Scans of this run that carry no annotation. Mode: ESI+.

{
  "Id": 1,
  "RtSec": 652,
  "masses": [704.9],
  "heights": [100]
}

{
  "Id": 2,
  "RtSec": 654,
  "masses": [523.8],
  "heights": [100]
}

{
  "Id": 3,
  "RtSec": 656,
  "masses": [522.8,625.7],
  "heights": [100,100]
}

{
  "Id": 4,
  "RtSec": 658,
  "masses": [496.6,524.0],
  "heights": [50,100]
}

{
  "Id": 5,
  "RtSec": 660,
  "masses": [496.6,522.8,523.2],
  "heights": [100,50,50]
}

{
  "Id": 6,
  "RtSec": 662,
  "masses": [496.9,522.7,573.2,931.8],
  "heights": [50,100,50,50]
}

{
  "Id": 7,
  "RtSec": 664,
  "masses": [498.2,573.4,578.7],
  "heights": [100,100,100]
}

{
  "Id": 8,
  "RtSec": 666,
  "masses": [495.8,496.2,522.4,523.0,523.8],
  "heights": [100,100,100,100,100]
}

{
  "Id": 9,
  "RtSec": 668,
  "masses": [496.7,522.6],
  "heights": [100,100]
}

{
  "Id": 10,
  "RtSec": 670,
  "masses": [496.9,497.8,522.7,522.9,638.5,732.3],
  "heights": [100,100,100,100,100,100]
}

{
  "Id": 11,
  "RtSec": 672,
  "masses": [610.7],
  "heights": [100]
}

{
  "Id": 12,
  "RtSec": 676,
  "masses": [496.8,522.5,669.7],
  "heights": [100,100,100]
}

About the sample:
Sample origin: Homo sapiens
Acquired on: ABI Sciex 4000 QTrap
Preparation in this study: Bligh and Dyer lipid extraction from 50 µg cell protein with PC and PE internal standards; reversed-phase C18 ( Acquity BEH) LC on ABI Sciex 4000 QTrap with neutral loss, precursor ion scan and MRM.
Material: cultured human fibroblasts
Method: reversed phase, PC detection
Sample: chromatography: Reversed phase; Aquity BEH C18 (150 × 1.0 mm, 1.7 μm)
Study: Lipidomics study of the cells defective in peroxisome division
